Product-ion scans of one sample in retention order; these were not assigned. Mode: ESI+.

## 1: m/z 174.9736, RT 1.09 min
LARGE | 174.9769
MEDIUM | 115.9986 117.0571 128.0368 129.0428 138.9551 140.9645 148.9482 156.9691 158.9715 163.0098
SMALL | 151.0076

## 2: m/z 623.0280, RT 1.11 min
LARGE | 393.9710 475.9963 477.9896 540.0067 558.0183 623.0312
MEDIUM | 331.9546 351.9592 373.9663 413.9794 415.9784 455.9845 457.9865 541.0149

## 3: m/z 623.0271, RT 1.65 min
LARGE | 475.9932 477.9883 540.0061 558.0161 623.0317
MEDIUM | 331.9550 351.9589 393.9688 413.9779 415.9705 455.9848 478.9919 541.0069 559.0184

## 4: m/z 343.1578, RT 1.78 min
LARGE | 127.0856 155.0806 189.0868
MEDIUM | 128.0912 129.1002 130.0871 171.1510 190.0876 246.1804 286.1345
SMALL | 147.1121 175.1179 197.1102 343.1590

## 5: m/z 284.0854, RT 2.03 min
LARGE | 139.0504 148.0870 149.0685 176.0806 177.0644 181.0954 194.0910 204.0759 205.0590 209.0904 220.0739 227.1043 252.1001
MEDIUM | 175.1189

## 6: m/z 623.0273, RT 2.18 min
LARGE | 393.9706 477.9887 540.0061 558.0158 623.0322
MEDIUM | 289.9459 331.9508 351.9605 413.9752 415.9720 455.9864 457.9814 475.9907 541.0103

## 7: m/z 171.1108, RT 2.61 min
LARGE | 134.0603
MEDIUM | 96.0461 106.0618 109.0520 114.0853 124.0738 134.1142 136.0749 150.0558 151.0585 152.0810 153.0198 158.9927
SMALL | 112.9978

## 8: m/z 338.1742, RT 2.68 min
LARGE | 244.1280 253.1158
MEDIUM | 126.0664 129.1017 130.0511 147.0740 150.0894 198.1103 216.1201 217.1310 275.1729 283.1327 301.1416 332.1934

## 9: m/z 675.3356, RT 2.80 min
LARGE | 476.2475 515.2579 569.2714 586.2917 675.3416
MEDIUM | 259.1032 275.1741 387.2000 405.2086 417.2443 425.2128 531.2899 542.2531 658.3186

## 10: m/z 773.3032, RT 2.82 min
LARGE | 675.3405 676.3449
MEDIUM | 405.2053 453.2127 476.2494 569.2650 586.2911 658.3150 677.3388
SMALL | 182.0916 259.1042 515.2490 587.2903 657.3309

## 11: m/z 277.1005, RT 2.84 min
LARGE | 102.0528 130.0500 168.0642 173.1286 214.0747 216.1187
MEDIUM | 115.0873 129.0999 148.0614 169.0672 196.0556 231.0919 244.1129 260.0799

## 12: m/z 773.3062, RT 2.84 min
LARGE | 675.3395 676.3400
MEDIUM | 542.2540 569.2664 586.2927 677.3520
SMALL | 405.2068 476.2447 515.2589 531.2889 570.2646 640.2970 641.2877 658.3170

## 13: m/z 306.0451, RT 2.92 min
LARGE | 112.0501
MEDIUM | 95.0255 113.0521 173.0759 178.0602 195.0070
SMALL | 98.9863 169.0685 175.1182 179.0618 183.1134 201.1204 211.1166 306.0483

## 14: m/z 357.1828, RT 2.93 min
LARGE | 116.0701 155.0838 158.0909 175.1198 187.1055 212.0977 229.1314 340.1649
MEDIUM | 156.0886 173.0889 199.0800 244.1322 268.1053 315.1596

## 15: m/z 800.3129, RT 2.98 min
LARGE | 702.3504 703.3563
MEDIUM | 503.2549 596.2768 613.3011 685.3306 704.3613
SMALL | 275.1733 414.2143 432.2208 531.2852 597.2787 702.4447

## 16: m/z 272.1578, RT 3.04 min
LARGE | 211.1083
MEDIUM | 98.0612 120.0837 141.0677 159.0141 163.0880 165.1040 167.1035 169.1355 175.1192 183.1118 212.1160 213.1130 270.1568

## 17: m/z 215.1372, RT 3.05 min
LARGE | 215.1376
MEDIUM | 100.0776 105.0675 111.0086 112.0872 116.0707 118.0913 121.0773 122.0556 124.0772 130.9669 132.1018 169.1472 187.1189

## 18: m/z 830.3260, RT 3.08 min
LARGE | 732.3635 733.3677
MEDIUM | 215.1389 533.2712 626.2894 643.3088 715.3347 734.3629
SMALL | 417.2498 462.2301 599.2810 714.3667

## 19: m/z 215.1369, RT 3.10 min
LARGE | 215.1392
MEDIUM | 96.0688 97.0400 100.0765 103.0536 108.0868 110.0701 116.0673 124.1069 129.1021 153.1387 169.1351 170.0927 187.1221

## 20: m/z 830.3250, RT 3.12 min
LARGE | 732.3624 733.3632
MEDIUM | 533.2626 599.2722 626.2902 643.3143 715.3386 734.3644
SMALL | 215.1341 316.1231 417.2551 462.2299 531.2820 644.3105

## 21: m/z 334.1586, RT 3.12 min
LARGE | 159.1114
MEDIUM | 112.0888 114.0917 118.0829 130.0515 148.0626 160.1132 187.1069 215.1372 217.0801 219.1031 247.1284
SMALL | 97.0649 301.1352

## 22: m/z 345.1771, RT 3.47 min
LARGE | 152.0573 173.1284 201.1195 217.1177 281.1240 327.1352
MEDIUM | 128.1111 130.0481 158.0923 189.1222 222.0869 225.1741 256.1295 285.1180

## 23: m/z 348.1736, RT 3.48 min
LARGE | 152.0551 173.1288
MEDIUM | 101.0727 110.0961 128.1058 129.1067 135.0257 148.0607 153.0437 155.1144 174.1286 176.1202 232.1140 247.1263

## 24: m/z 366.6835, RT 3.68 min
LARGE | 130.0487 136.0745 145.0601 156.0681 165.0553 166.0560 172.0624 184.0715 189.0891 195.1116 200.0972 275.1692 298.1123
MEDIUM | 182.0833

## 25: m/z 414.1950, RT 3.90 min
LARGE | 189.0881 209.1295 226.1546 286.1407 287.1397
MEDIUM | 102.0550 127.0857 142.0513 155.0829 182.0829 210.1317 226.1178 227.1646 343.1635

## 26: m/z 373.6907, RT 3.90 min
LARGE | 156.9783 174.9877 193.0018 201.1199 261.1480 272.9570
MEDIUM | 147.1080 172.9395 183.1094 211.0146 259.0332 290.9740 293.0147 371.2043

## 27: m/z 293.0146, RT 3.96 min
LARGE | 128.0349 154.0519 156.9796 174.9908 193.0011 211.0110
MEDIUM | 100.0370 110.0613 138.0572 144.0625 148.0988 157.9849 182.0432 210.0400

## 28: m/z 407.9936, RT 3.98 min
LARGE | 179.9728 189.9551 190.9643 207.9665 225.9774
MEDIUM | 143.9503 161.9547 162.9691 171.9461 192.0610 205.9492 208.9691 211.0760 307.9825

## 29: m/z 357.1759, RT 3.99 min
LARGE | 127.0884 187.1073
MEDIUM | 136.0802 143.0838 148.0606 155.0809 163.0751 171.0795 209.0966 226.1523 227.1011 244.1322 286.1476 292.2008

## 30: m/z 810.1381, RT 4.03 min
LARGE | 189.1227 622.0290
MEDIUM | 623.0330
SMALL | 190.1264

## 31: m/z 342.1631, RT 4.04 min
LARGE | 245.1124
MEDIUM | 112.0878 116.0699 130.0504 157.0922 182.0987 187.1030 192.0977 193.0002 229.1254 246.1176 254.1741 286.1927 342.1606

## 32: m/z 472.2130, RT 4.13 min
LARGE | 343.1745 472.2130
MEDIUM | 115.0906 147.0812 148.0576 170.0397 186.0879 187.0749 209.0950 213.0850 226.1101 240.1415 302.1022 427.4764

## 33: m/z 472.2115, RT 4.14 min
LARGE | 205.0817 209.0887 268.1400 343.1750 472.2164
MEDIUM | 95.0613 112.0860 148.0605 170.0428 187.1102 226.1201 251.1136 309.1185 344.1750

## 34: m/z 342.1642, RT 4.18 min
LARGE | 245.1126
MEDIUM | 129.1026 136.0759 141.1019 148.0724 169.1042 177.1048 179.0486 207.0767 245.0546 280.1161 300.1011 326.1215 342.1624

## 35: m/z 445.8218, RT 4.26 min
LARGE | 249.8731 267.8839 268.8925 285.8948 365.8597
MEDIUM | 130.0873 152.0557 197.1207 202.0857 270.9250 337.1163 346.0535 347.8495 394.1358

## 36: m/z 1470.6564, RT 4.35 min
LARGE | 196.9597 294.9394 392.9125 490.8909 588.8691 686.8444 784.8199
MEDIUM | 393.9009 882.7943 980.7823 1176.7395
SMALL | 98.9870 301.1171 590.8776

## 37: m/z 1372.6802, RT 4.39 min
LARGE | 196.9619 294.9361 392.9117 490.8905 588.8712
MEDIUM | 98.9854 198.9635 686.8433 784.8256
SMALL | 196.9960 295.9383 296.9368 394.9302 590.8651

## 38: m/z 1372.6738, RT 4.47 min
LARGE | 196.9593 294.9388 392.9171 490.8901 588.8694
MEDIUM | 189.1205 296.9442 686.8345 784.8243 882.8156 980.7899
SMALL | 301.1202 390.1320 393.0018

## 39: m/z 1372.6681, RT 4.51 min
LARGE | 196.9607 294.9385 392.9132 490.8916 588.8652 686.8530
MEDIUM | 98.9856 492.9015 784.8210 882.7941 980.7713
SMALL | 292.1594 588.9694 590.8824

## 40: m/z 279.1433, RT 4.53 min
LARGE | 113.0595 131.0711
MEDIUM | 95.0488 101.0584 114.0629 149.0831
SMALL | 144.0669

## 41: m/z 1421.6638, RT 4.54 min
LARGE | 196.9598 294.9399 392.9147 490.8918 588.8701 686.8537 784.8299
MEDIUM | 98.9822 543.8060 605.8984 641.7820 786.7978 882.7857 1078.7611

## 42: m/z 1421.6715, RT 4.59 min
LARGE | 196.9618 294.9382 392.9140 490.8932 588.8727 686.8442 980.7839
MEDIUM | 98.9874 149.0836 381.0437 486.6981 703.8813 784.8192 882.7961

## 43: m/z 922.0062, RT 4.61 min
LARGE | 430.8634 922.0074
MEDIUM | 332.8908 350.8961 352.9039 432.8599 433.9617 528.8265
SMALL | 136.9400 292.1671 482.6833 522.1412 565.9862 789.9985

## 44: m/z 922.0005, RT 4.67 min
LARGE | 430.8643 922.0057
MEDIUM | 350.8990 445.8088
SMALL | 286.6895 353.7037 368.9207 390.6848 414.9050 432.8684 528.8417 531.9373 561.7941 789.9833

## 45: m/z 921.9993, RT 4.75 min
LARGE | 430.8557 445.8246 922.0130
MEDIUM | 136.9413 281.1128 332.8868 350.8967 365.8665 380.6773 528.3255 528.8410
SMALL | 289.1280 348.8477 354.0751

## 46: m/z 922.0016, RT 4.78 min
LARGE | 350.8955 430.8611 922.0077
MEDIUM | 235.9530 332.8835 380.2059 445.8262 448.8794
SMALL | 301.3659 347.8445 368.9133 413.2149 553.1441 626.1537

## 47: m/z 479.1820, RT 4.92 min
LARGE | 185.0916
MEDIUM | 126.0564 138.0530 152.0423 168.0680 186.0935 280.1720
SMALL | 108.0811 129.0998 166.0524 173.1331 198.0850 327.7028 347.1888

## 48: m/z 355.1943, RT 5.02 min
LARGE | 130.0481 147.1142 181.0970 209.0888 241.0797 355.1949
MEDIUM | 129.0658 144.0052 195.0638 195.0815 205.9200 244.1691 258.1069 293.1169

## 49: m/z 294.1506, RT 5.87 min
LARGE | 161.0643 212.1248 230.1371 258.1344
MEDIUM | 98.0965 112.0746 127.0420 136.0756 170.1161 202.1219 231.1440 259.1364 275.1420 276.1440

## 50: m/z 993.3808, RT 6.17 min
LARGE | 276.1084 497.2045
MEDIUM | 126.0515 138.0525 168.0672 186.0767 204.0877 222.0955 277.1097 479.1910 501.1505 519.1702
SMALL | 295.1309 655.1083

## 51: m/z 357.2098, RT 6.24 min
LARGE | 129.1029 130.0850 147.0769 183.1119 183.1483 357.2124
MEDIUM | 130.0500 138.0942 147.1114 155.1176 184.1494 211.1013 211.1416 260.1652

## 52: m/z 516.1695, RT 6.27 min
LARGE | 208.0599 244.0810 298.0934 447.1600
MEDIUM | 138.0499 224.0303 226.0702 276.1031 332.0603 392.0835 418.1392 429.1428 430.1534 501.1638

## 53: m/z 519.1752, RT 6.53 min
LARGE | 208.0575 226.0702 244.0794 298.0857 299.0900 447.1610 519.1796
MEDIUM | 113.0179 129.1041 243.1325 265.0750 316.1067 418.1306 429.1557

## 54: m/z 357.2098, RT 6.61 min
LARGE | 147.0759 155.0807 183.1510 201.0832
MEDIUM | 110.0715 147.1097 156.0801 166.0522 183.1122 184.1495 202.0874 211.1356 247.0562 357.2059

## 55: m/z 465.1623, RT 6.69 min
LARGE | 150.0570 171.0750 219.0803 265.0880
MEDIUM | 104.0544 133.0333 136.0729 154.0414 159.1165 211.1062 217.0805 218.0775 247.0633 250.1722

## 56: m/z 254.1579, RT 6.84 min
LARGE | 195.1122
MEDIUM | 98.0607 125.0702 167.1169 168.1262 194.1288 196.1162 254.1584
SMALL | 155.0851

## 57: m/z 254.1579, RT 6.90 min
LARGE | 195.1126
MEDIUM | 125.0700 167.1179 194.1264 196.1156 254.1611
SMALL | 98.0594

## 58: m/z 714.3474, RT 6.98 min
LARGE | 563.2626 697.3270 714.3560
MEDIUM | 287.0655 387.1620 388.1773 442.2445 515.2592 581.2714 582.2646 634.2866 680.3178 696.3143 698.3450

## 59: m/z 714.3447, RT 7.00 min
LARGE | 369.1478 643.3054 697.3424 714.3513
MEDIUM | 265.0825 387.1604 439.2360 515.2618 563.2535 581.2698 625.2943 654.2910 696.3511 698.3307

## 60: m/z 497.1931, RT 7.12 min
LARGE | 126.0549 138.0543 168.0679 186.0807 276.1173
MEDIUM | 139.0589 144.0619 218.0704 242.1210
SMALL | 127.0560 140.0751 187.0744 201.1235 277.1088

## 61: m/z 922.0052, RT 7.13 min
LARGE | 922.0113
MEDIUM | 166.0831 204.0788 229.1635 321.1895 343.8657 467.0597 489.9978 497.2165 543.0272 550.7761 595.0596 611.0554 860.0377

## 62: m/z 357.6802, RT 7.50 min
LARGE | 120.0811 166.0879
MEDIUM | 99.0543 121.0847 129.0999 149.0582 156.0825 167.0899 197.1406 213.0907 229.1599 268.1234 269.1600 282.0799

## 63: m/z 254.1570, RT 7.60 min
LARGE | 195.1134 197.1268
MEDIUM | 120.0826 125.0723 167.1163 169.1333 188.0446 196.1169 254.1603
SMALL | 97.1037 98.0608 101.0330 126.0704 237.1353

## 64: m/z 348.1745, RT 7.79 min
LARGE | 136.0634 140.0706 183.1130
MEDIUM | 143.0381 154.0946 159.0768 165.0526 174.1325 175.1194 187.1068 190.1038 203.1027 231.0936 236.0452

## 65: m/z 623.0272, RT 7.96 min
LARGE | 393.9721 475.9937 477.9886 540.0059 558.0166 623.0321
MEDIUM | 289.9420 331.9546 351.9607 413.9775 415.9709 455.9889 457.9848 541.0093

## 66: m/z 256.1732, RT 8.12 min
LARGE | 169.1327 197.1282
MEDIUM | 98.0595 99.0933 119.0639 124.1120 127.0855 135.0814 152.1064 170.1344 195.1141 198.1330 239.1426
SMALL | 123.0795

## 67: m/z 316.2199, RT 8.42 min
LARGE | 112.0502 171.1487 217.1541
MEDIUM | 110.0709 118.0863 120.0803 129.1016 169.1341 172.1518 173.1297 199.1441 201.1251 218.1567 288.2027

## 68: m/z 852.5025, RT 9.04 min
LARGE | 852.5113
SMALL | 197.1329 201.1295 229.1531 233.1391 244.1028 269.1255 314.2083 348.0706 360.2090 548.2732 552.3759 553.3862 850.5135

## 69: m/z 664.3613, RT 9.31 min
LARGE | 229.1555 244.1298
MEDIUM | 147.0755 169.1319 212.1000 227.1005 245.1299 322.1759 326.2054 440.2528
SMALL | 286.1405 393.2432 421.2412 441.2464

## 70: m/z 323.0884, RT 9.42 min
LARGE | 154.0520 166.0510 182.0436 200.0555
MEDIUM | 110.0734 114.0722 120.0832 136.0359 149.0270 156.0759 172.0758 190.0531 201.0594 217.0778

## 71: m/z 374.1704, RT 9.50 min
LARGE | 133.0293 150.0583 188.0741 197.1275 198.1298
MEDIUM | 104.0539 116.0664 125.0760 126.0599 128.1064 135.0962 152.0751 169.1365 348.1074

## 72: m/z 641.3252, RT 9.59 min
LARGE | 120.0805 183.1486 211.1434 286.1767 330.2200
MEDIUM | 184.1528 209.0884 217.1333 229.1542 245.1245 425.2171 433.2461 453.2158 538.3047

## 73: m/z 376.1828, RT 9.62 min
LARGE | 120.0807 166.0849 183.1126
MEDIUM | 104.0515 121.0853 131.0495 138.0912 155.1159 180.1355 181.0935 197.1281 209.1206 265.1133
SMALL | 167.0900

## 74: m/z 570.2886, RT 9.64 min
LARGE | 263.1390 360.1917 361.1940
MEDIUM | 126.0546 136.0623 183.1125 195.1127 225.1224 264.1399 308.1576
SMALL | 211.1091 295.1682 362.2015

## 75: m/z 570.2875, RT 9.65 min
LARGE | 263.1385 360.1903 361.1933
MEDIUM | 136.0619 183.1109 225.1218 264.1414
SMALL | 195.1109 308.1575

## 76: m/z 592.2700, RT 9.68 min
LARGE | 188.0721 316.1358 445.2053 592.2768
MEDIUM | 120.0827 130.0553 255.0918 263.1441 270.1203 287.1343 360.1884 382.1689 446.2085 481.2015

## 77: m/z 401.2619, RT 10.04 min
LARGE | 129.0999 136.0612 189.1216 226.1775 296.2245
MEDIUM | 98.9818 130.0860 158.0598 159.0709 171.1125 245.1768 278.2086 297.2169 297.2371

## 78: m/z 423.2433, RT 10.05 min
LARGE | 335.2305 423.2458
MEDIUM | 184.0394 336.2335 381.2351 407.2207
SMALL | 124.0955 152.0527 153.0689 175.0923 176.0716 194.0784 278.1511 298.1571

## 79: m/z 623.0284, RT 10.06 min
LARGE | 393.9705 475.9934 477.9909 540.0061 558.0175 623.0332
MEDIUM | 289.9427 331.9539 351.9539 413.9734 415.9708 455.9882 457.9797 541.0093

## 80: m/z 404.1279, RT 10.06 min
LARGE | 136.0613
MEDIUM | 98.9836 113.0689 114.0552 137.0627 159.0771 163.1471 181.1547 213.0169 213.0762 226.1802 385.1814
SMALL | 189.1241 227.1845

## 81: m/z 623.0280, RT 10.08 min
LARGE | 475.9920 477.9893 540.0067 558.0161 623.0308
MEDIUM | 287.9483 331.9530 351.9597 393.9707 413.9776 415.9699 455.9851 541.0071
SMALL | 311.9451

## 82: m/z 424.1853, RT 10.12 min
LARGE | 120.0808 231.1122
MEDIUM | 104.0561 121.0812 166.0859 186.0923 232.1196
SMALL | 99.0837 131.0717 182.0987 196.1654 200.0912 217.0853 224.1317

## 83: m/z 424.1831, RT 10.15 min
LARGE | 120.0806 231.1115
MEDIUM | 100.9148 121.0809 166.0874 167.1012 186.0914 187.0993 233.2239 235.1040 254.2050 265.1067 336.2491 353.2520

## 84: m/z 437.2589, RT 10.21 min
LARGE | 349.2471 437.2633
MEDIUM | 350.2388
SMALL | 194.0845 211.1047 332.2165 334.2415 351.2315 395.2537 396.2621

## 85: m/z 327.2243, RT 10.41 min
LARGE | 126.1264 136.0615 168.1378
MEDIUM | 100.0793 110.0921 137.0551 140.0321 142.0697 150.1240 169.1395 186.2203 196.1392 285.2073 310.3093

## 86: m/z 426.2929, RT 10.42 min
LARGE | 168.1389
MEDIUM | 112.0720 120.0791 121.0999 136.0638 154.1191 196.1335 211.1415 304.2339 355.2564
SMALL | 211.1064 237.1032 253.1565 324.3376

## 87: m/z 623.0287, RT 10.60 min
LARGE | 393.9708 455.9881 475.9922 477.9892 540.0056 558.0191 623.0322
MEDIUM | 269.9379 331.9539 351.9613 413.9757 415.9722 478.9856 541.0111

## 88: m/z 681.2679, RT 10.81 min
LARGE | 315.1345 537.4868 591.2732 681.2696
MEDIUM | 109.0685 255.0480 338.2114 538.4780 576.2403 592.2889 622.0237 635.2709 677.4453 679.4445

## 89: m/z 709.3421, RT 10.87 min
LARGE | 138.0543 168.0636 186.0750 235.1446 276.1049 292.2010 309.1821 338.2063 339.1980 362.2064 380.2210 396.2007 549.4831 669.4463

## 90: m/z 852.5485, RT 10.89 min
LARGE | 549.4886 550.4949
MEDIUM | 115.1121 185.0902 188.0915 220.0348 237.2192 268.0510 315.1303 316.1401 358.1676 366.0382 441.2684 769.5265

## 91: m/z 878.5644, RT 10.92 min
LARGE | 575.5029 576.5093
MEDIUM | 237.2156 270.1133 304.0787 315.1283 337.1791 456.2321 490.9963 505.2523 521.1973 577.5051 660.2416 688.3580

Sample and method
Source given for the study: Colostethus panamansis
Acquired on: maXis
Sample: medium: R2A broth; extract: ethyl acetate; setting: ventral skin
Data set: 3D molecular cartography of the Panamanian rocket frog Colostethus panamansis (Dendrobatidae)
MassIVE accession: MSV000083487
